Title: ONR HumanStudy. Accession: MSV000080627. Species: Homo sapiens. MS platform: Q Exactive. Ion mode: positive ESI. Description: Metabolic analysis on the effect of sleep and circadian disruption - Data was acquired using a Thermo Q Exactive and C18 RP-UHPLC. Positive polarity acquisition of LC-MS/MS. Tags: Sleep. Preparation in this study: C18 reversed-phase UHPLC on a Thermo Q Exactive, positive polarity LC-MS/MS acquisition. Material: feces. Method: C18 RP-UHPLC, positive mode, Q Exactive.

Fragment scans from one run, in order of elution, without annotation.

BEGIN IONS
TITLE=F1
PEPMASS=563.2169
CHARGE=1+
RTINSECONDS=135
113.022 4
137.061 11
167.072 28
175.037 4
181.052 13
185.044 6
185.083 4
189.055 4
195.104 12
203.034 4
203.055 5
203.072 6
204.077 6
205.047 45
205.087 6
209.081 4
216.113 24
217.089 4
217.117 5
219.068 14
221.044 14
221.082 4
249.115 19
301.110 12
365.083 45
366.092 8
412.137 4
563.214 100
END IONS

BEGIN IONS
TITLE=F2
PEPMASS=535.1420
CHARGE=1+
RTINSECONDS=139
85.029 4
103.040 5
107.050 6
127.039 7
145.052 4
145.086 9
163.077 9
167.070 17
177.018 5
181.052 5
192.039 48
193.049 12
195.102 100
196.108 6
205.047 8
220.036 3
291.124 6
365.084 7
504.131 4
535.142 98
END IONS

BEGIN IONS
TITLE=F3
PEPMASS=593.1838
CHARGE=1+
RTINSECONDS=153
85.029 4
95.050 4
129.104 4
137.061 7
139.040 5
151.040 6
165.056 4
167.072 5
181.051 7
197.083 15
205.049 6
247.001 4
265.069 5
276.217 4
354.082 4
436.716 4
469.750 3
593.185 100
END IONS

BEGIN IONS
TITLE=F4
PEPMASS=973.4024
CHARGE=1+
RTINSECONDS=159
393.115 3
393.141 4
393.188 100
394.192 21
395.204 52
603.204 39
604.207 11
END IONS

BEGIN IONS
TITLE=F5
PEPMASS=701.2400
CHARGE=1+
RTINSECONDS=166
81.034 4
95.050 3
107.050 3
137.061 3
151.040 3
181.049 58
205.047 100
206.053 13
249.076 8
279.088 4
459.168 4
END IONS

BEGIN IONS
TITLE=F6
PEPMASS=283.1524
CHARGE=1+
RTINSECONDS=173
71.050 8
93.070 7
95.085 10
97.066 6
99.044 34
101.059 17
107.050 7
109.065 10
121.028 15
123.082 7
137.096 12
145.103 10
163.113 7
167.108 6
171.117 9
173.099 8
187.114 7
191.107 9
205.122 22
207.141 7
223.133 35
224.139 7
231.137 19
247.132 20
249.148 14
265.142 40
266.150 7
283.151 100
END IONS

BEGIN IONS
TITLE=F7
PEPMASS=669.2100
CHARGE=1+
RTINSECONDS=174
151.041 3
167.072 3
175.039 10
181.052 11
205.047 100
206.053 10
END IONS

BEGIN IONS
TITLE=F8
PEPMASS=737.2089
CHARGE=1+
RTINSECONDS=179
81.034 4
230.055 5
311.085 6
333.007 3
333.062 100
334.065 12
335.065 3
427.136 36
428.139 11
END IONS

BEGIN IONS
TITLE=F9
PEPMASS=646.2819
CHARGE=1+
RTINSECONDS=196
79.055 3
81.034 5
83.050 4
89.060 4
91.054 3
95.049 6
107.049 33
121.066 4
123.081 3
125.061 4
131.050 3
133.066 3
137.061 4
151.039 100
152.044 10
167.072 4
169.051 10
179.072 4
181.052 11
187.114 9
207.067 4
209.084 11
229.144 3
281.155 3
313.095 8
447.354 3
END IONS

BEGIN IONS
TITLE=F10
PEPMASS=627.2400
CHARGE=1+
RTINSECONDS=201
81.034 3
85.029 3
107.049 24
131.050 4
133.065 21
137.061 4
149.060 13
151.039 100
152.042 7
157.065 8
167.070 7
169.049 9
173.062 3
175.078 4
179.072 3
181.049 20
191.070 7
207.065 5
209.081 8
210.091 3
253.073 4
313.097 3
END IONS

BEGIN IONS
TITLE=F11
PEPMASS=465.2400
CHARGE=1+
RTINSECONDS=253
67.055 35
71.050 41
83.086 43
93.070 56
95.050 32
95.086 56
99.045 100
99.081 96
107.086 32
109.066 41
109.102 59
111.082 33
119.086 45
121.103 52
123.043 39
123.081 35
125.061 43
125.097 64
127.112 82
131.087 38
133.103 38
137.097 49
149.098 32
155.108 46
165.094 40
183.103 40
305.138 34
349.204 46
END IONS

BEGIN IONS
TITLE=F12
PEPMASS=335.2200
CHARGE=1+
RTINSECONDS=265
55.055 2
69.034 1
71.050 2
71.086 2
81.070 3
83.086 2
85.065 2
93.070 2
95.086 4
99.081 2
109.101 2
111.082 2
121.066 2
121.103 2
123.081 2
125.097 3
135.082 2
151.112 2
317.213 3
319.193 2
335.218 100
END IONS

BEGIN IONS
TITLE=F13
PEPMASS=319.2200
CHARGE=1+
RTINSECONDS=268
55.055 48
61.894 48
69.071 49
81.070 53
84.960 83
85.065 63
93.070 100
95.086 95
97.066 58
99.045 49
99.080 76
107.086 68
109.066 64
111.082 78
122.090 69
125.098 66
147.082 76
149.098 52
151.041 65
153.091 65
179.070 57
203.107 72
209.151 59
301.182 70
END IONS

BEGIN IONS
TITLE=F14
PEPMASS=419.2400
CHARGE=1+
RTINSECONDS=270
67.055 59
71.086 82
85.065 44
93.070 69
95.086 89
97.001 41
99.045 57
99.081 63
105.070 61
107.086 43
109.065 55
109.102 100
111.081 43
113.097 53
119.087 56
123.081 63
125.097 81
133.102 52
137.061 49
139.076 65
END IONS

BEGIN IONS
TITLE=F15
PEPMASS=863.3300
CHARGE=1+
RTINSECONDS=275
81.034 4
117.035 4
137.060 24
145.028 39
146.034 3
151.075 6
163.077 4
175.078 4
177.055 100
178.058 10
189.091 5
203.107 6
247.064 4
285.115 3
END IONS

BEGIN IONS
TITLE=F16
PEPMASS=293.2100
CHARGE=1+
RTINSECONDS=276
57.071 23
67.055 30
69.071 25
71.086 49
81.070 35
93.071 25
95.050 31
95.085 40
97.065 20
97.102 33
99.080 62
107.086 36
109.102 28
119.087 30
121.102 24
123.081 18
125.096 41
133.102 26
136.009 20
145.103 31
147.118 21
151.112 100
163.114 28
179.109 23
209.120 27
275.205 26
277.182 23
277.214 42
END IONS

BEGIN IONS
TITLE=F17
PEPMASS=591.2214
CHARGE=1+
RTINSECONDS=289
97.101 3
125.096 6
133.065 3
137.060 100
138.063 9
139.076 3
151.075 16
157.065 3
161.059 5
163.075 7
171.080 6
175.075 18
189.093 21
189.114 4
201.054 5
201.091 3
203.107 24
205.049 26
206.053 3
227.127 8
247.059 36
248.062 6
295.133 3
327.158 5
447.345 4
END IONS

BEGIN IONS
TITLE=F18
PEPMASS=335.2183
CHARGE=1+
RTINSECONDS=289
57.070 1
69.045 1
71.086 1
81.070 1
83.086 1
93.070 1
95.086 1
99.081 1
107.086 1
109.065 1
121.102 1
123.081 1
125.097 1
133.103 1
195.102 2
205.124 1
275.205 1
294.246 2
335.218 100
END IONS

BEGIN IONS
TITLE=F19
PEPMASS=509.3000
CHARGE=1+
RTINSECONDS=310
57.070 44
71.049 55
71.086 42
81.070 79
93.070 67
95.085 100
99.044 46
99.081 42
105.071 40
107.085 92
109.066 41
109.101 89
111.082 51
119.087 56
121.101 63
123.082 39
123.117 55
125.096 100
127.112 75
133.101 61
135.118 42
147.117 45
149.096 53
149.134 42
151.114 42
155.107 50
163.114 45
184.076 42
END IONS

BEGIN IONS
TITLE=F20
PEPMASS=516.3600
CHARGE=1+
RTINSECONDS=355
59.061 9
235.129 9
261.145 100
262.148 9
361.191 9
END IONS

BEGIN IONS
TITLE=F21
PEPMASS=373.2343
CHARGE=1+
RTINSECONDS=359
90.977 100
100.890 3
158.965 4
327.226 74
328.236 15
373.238 19
END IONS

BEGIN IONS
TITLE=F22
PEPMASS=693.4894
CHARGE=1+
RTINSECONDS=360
55.055 7
57.071 6
59.050 9
59.061 4
69.071 6
71.086 6
83.086 7
90.978 6
95.086 10
97.102 8
99.969 5
109.065 5
120.080 4
124.082 6
125.097 10
135.837 5
159.120 6
162.009 6
183.103 7
211.097 7
264.133 5
409.222 9
505.396 7
670.939 6
693.491 100
END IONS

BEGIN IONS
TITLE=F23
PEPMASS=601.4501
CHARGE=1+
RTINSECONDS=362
59.983 4
71.086 4
90.977 8
107.086 5
111.081 6
129.069 5
149.096 6
288.058 5
317.171 100
318.180 23
319.154 8
319.192 6
333.170 7
345.203 73
346.211 11
399.200 6
530.204 5
535.079 5
535.161 5
541.405 7
601.453 66
END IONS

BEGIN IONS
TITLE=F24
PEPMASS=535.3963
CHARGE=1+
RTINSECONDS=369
64.072 6
90.977 22
121.088 6
158.966 29
282.283 9
434.792 6
535.397 100
END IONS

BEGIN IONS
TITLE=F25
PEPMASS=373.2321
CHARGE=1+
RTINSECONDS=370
90.977 100
158.965 5
294.030 3
327.192 7
327.226 78
328.236 17
373.236 18
END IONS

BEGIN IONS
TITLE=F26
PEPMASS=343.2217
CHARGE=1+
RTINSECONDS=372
89.060 5
90.977 24
107.968 24
133.087 5
299.200 26
325.322 5
335.310 5
343.222 100
END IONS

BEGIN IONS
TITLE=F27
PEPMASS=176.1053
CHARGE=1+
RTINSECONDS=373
55.931 4
82.053 35
88.017 4
88.022 27
90.977 4
93.045 6
94.053 16
95.061 19
107.968 25
108.069 5
119.050 8
134.071 59
135.079 100
176.108 59
END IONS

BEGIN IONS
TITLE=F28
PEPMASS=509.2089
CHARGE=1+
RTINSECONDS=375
51.014 4
52.945 4
57.070 4
60.090 4
63.895 4
89.060 5
90.977 100
106.085 4
133.087 4
158.150 4
158.965 6
173.142 5
194.023 5
226.955 5
327.226 88
328.234 24
373.233 74
374.242 27
433.772 5
469.338 6
END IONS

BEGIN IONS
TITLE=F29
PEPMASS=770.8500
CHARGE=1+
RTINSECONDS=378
90.977 86
129.161 8
158.964 96
226.951 100
295.945 10
309.089 10
311.158 7
662.418 10
694.636 9
END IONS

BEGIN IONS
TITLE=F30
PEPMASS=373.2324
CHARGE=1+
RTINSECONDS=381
90.977 100
158.965 5
327.226 75
328.231 17
END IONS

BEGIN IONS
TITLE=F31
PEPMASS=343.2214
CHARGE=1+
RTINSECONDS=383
89.060 5
90.977 18
107.968 22
133.087 5
136.850 4
156.105 4
163.077 5
228.202 5
299.197 13
302.149 4
343.221 100
END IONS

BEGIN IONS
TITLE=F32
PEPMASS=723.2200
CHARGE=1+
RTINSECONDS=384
90.977 9
94.120 5
315.193 11
315.833 5
367.046 6
519.261 100
520.273 33
528.862 5
END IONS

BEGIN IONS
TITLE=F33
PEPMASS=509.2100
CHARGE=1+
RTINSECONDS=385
57.018 3
59.061 3
73.029 4
90.976 100
99.996 4
111.131 4
190.125 4
223.884 4
327.226 79
328.233 9
373.233 65
374.241 19
378.376 4
END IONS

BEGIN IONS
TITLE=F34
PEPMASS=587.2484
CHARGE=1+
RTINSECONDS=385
90.977 4
113.072 4
114.092 3
315.194 6
519.261 100
520.264 49
521.274 5
548.317 3
END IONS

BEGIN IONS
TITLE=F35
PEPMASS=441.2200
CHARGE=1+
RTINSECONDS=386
59.061 10
71.086 4
77.905 4
90.976 100
158.965 7
176.933 4
198.193 4
315.391 4
318.682 4
327.226 78
328.201 4
328.235 23
373.231 68
374.241 16
403.462 4
END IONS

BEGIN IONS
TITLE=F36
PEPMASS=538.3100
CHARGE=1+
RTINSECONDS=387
90.977 7
158.965 5
282.282 5
441.215 19
497.279 100
498.283 37
END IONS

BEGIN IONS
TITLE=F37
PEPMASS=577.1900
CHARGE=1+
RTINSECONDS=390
68.962 6
75.088 5
90.971 10
90.977 79
101.071 8
269.189 7
277.775 7
327.226 100
328.235 9
373.232 99
374.241 29
491.518 9
564.422 7
565.095 7
END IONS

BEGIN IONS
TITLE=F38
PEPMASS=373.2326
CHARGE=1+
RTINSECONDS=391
90.977 100
158.966 3
327.227 95
328.230 24
329.246 3
373.237 25
END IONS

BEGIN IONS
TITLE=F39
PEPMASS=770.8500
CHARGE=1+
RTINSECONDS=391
66.930 4
89.979 4
90.976 59
111.891 5
158.964 78
226.930 9
226.951 100
362.931 9
431.950 7
613.904 5
720.394 6
END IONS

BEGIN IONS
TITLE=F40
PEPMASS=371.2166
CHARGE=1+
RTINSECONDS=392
90.976 100
93.908 3
142.971 4
274.790 3
325.216 18
326.219 4
326.777 4
327.226 89
337.863 4
END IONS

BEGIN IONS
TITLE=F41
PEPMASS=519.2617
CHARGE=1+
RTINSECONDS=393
77.027 2
80.948 4
90.977 6
123.949 3
181.823 3
220.968 3
307.113 5
315.195 12
321.707 3
328.405 3
329.146 3
363.177 4
519.260 100
END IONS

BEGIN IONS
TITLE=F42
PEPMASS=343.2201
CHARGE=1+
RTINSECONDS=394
89.060 6
90.977 22
107.968 18
124.050 4
199.019 4
299.196 14
321.710 5
343.221 100
END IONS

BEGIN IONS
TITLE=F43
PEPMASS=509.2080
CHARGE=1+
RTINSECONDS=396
89.060 6
90.977 97
136.863 4
136.917 4
158.966 10
210.243 5
319.664 4
327.226 100
328.235 24
373.232 98
374.242 19
END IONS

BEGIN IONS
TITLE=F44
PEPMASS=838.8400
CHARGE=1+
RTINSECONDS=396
56.035 4
73.029 9
90.976 56
158.964 60
226.951 100
294.943 10
362.928 11
372.039 6
613.127 7
END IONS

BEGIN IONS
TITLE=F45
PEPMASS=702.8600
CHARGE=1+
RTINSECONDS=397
90.976 74
91.058 4
158.964 75
226.931 5
226.951 100
294.943 14
355.071 3
362.931 8
END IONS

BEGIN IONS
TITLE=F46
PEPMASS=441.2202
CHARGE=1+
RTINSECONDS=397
59.061 5
73.029 4
90.976 100
139.113 3
207.177 4
327.226 82
328.235 15
373.233 79
374.243 19
END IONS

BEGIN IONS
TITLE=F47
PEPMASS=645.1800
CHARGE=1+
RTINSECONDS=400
87.896 6
88.095 6
90.977 55
158.965 12
173.851 6
210.177 6
288.114 7
327.227 83
328.231 17
373.232 100
374.241 27
450.108 6
507.609 8
530.100 6
END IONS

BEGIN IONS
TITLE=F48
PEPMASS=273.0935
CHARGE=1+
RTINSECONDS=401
90.977 1
150.104 7
182.854 1
232.158 1
233.079 3
273.094 100
END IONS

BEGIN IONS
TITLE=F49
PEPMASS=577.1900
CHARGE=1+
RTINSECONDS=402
69.070 7
73.999 5
90.976 89
158.965 8
327.226 80
328.234 9
329.235 7
373.232 100
374.239 14
381.906 5
END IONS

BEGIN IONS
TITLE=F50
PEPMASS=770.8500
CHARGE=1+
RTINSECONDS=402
90.976 71
158.964 62
226.951 100
235.883 3
252.728 3
294.943 13
362.931 12
373.245 4
393.014 3
615.795 3
END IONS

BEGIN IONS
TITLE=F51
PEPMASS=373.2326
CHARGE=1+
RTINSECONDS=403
90.976 100
327.226 89
328.229 20
373.236 20
END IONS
